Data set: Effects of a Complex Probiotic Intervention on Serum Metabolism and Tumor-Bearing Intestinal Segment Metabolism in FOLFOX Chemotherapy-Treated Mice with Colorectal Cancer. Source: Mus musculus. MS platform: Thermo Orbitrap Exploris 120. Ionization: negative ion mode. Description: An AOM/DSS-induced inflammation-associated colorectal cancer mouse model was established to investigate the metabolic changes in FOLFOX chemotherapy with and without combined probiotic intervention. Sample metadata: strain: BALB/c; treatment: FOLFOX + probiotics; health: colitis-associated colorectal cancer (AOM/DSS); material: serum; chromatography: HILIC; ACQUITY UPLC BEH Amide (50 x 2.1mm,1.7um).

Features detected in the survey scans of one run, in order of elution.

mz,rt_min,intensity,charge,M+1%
186.863,2.26,2.7e4,-,-
246.096,2.26,2.7e4,-,-
242.077,2.27,7.0e5,1,14
202.987,2.27,2.2e5,-,-
153.030,2.27,2.1e5,-,-
127.001,2.27,1.9e5,-,-
487.130,2.27,1.6e5,-,-
217.052,2.27,1.4e5,-,-
158.118,2.27,1.3e5,-,-
188.092,2.27,1.1e5,-,-
395.099,2.27,1.0e5,-,-
350.064,2.27,8.4e4,-,-
355.075,2.27,6.8e4,-,-
303.017,2.27,6.4e4,-,-
316.994,2.27,6.3e4,-,-
244.058,2.27,6.2e4,-,-
172.957,2.27,5.6e4,-,-
371.048,2.27,4.4e4,-,-
523.253,2.27,3.9e4,-,-
122.975,2.27,3.5e4,-,-
325.064,2.27,3.2e4,-,-
278.054,2.27,3.1e4,-,-
869.608,2.27,2.7e4,-,-
253.020,2.27,2.7e4,-,-
96.942,2.27,2.5e4,-,-
327.252,2.27,2.5e4,-,-
219.845,2.27,2.2e4,-,-
328.039,2.28,8.9e5,1,9
269.066,2.28,5.5e5,-,-
112.985,2.28,3.6e5,-,-
344.013,2.28,2.1e5,-,-
301.020,2.28,1.8e5,-,-
183.040,2.28,1.2e5,-,-
218.121,2.28,9.7e4,-,-
265.043,2.28,6.8e4,-,-
192.855,2.28,6.5e4,-,-
255.046,2.28,4.5e4,-,-
401.971,2.28,4.0e4,-,-
115.076,2.28,3.9e4,-,-
302.098,2.28,3.2e4,-,-
135.971,2.28,2.7e4,-,-
119.976,2.28,2.0e4,-,-
109.040,2.29,3.1e5,-,-
211.946,2.29,1.1e5,-,-
697.355,2.29,6.1e4,-,-
249.185,2.29,4.6e4,-,-
599.319,2.29,4.2e4,-,-
164.035,2.29,2.3e4,-,-
130.014,2.29,2.2e4,-,-
871.688,2.31,6.7e4,-,-
393.264,2.31,4.4e4,-,-
172.830,2.31,3.0e4,-,-
242.014,2.31,2.5e4,-,-
296.230,2.31,2.4e4,-,-
267.090,2.31,2.3e4,-,-
869.672,2.31,2.1e4,-,-
161.913,2.31,1.9e4,-,-
146.958,2.31,1.9e4,-,-
141.016,2.32,1.4e6,-,-
357.213,2.32,4.4e5,1,14
167.013,2.32,3.7e4,-,-
263.164,2.32,3.5e4,-,-
159.029,2.32,2.4e4,-,-
186.088,2.32,2.4e4,-,-
185.154,2.32,2.0e4,-,-
216.981,2.33,8.2e4,-,-
321.137,2.33,5.4e4,-,-
307.154,2.33,5.2e4,-,-
194.045,2.33,3.3e4,-,-
231.943,2.33,2.2e4,-,-
302.039,2.33,2.0e4,-,-
843.657,2.35,1.6e5,1,51
248.092,2.35,1.2e5,1,16
145.014,2.35,1.1e5,-,-
841.642,2.35,9.8e4,-,-
274.104,2.35,5.0e4,-,-
255.246,2.35,3.8e4,-,-
175.035,2.35,3.5e4,-,-
872.691,2.35,3.4e4,-,-
155.061,2.35,2.1e4,-,-
195.905,2.35,2.0e4,-,-
230.996,2.36,4.1e5,-,-
277.073,2.36,1.9e5,1,11
410.199,2.36,1.1e5,-,-
357.135,2.36,5.8e4,-,-
276.076,2.36,4.9e4,-,-
308.000,2.36,4.5e4,-,-
267.159,2.36,3.2e4,-,-
223.170,2.36,2.8e4,-,-
159.064,2.36,2.2e4,-,-
109.040,2.37,3.2e5,-,-
815.626,2.37,1.3e5,-,-
686.329,2.37,9.5e4,-,-
269.175,2.37,6.5e4,-,-
227.103,2.37,3.7e4,-,-
261.124,2.38,7.7e4,-,-
257.175,2.38,7.6e4,1,17
662.329,2.38,6.4e4,-,-
412.215,2.38,4.7e4,-,-
222.951,2.38,3.9e4,-,-
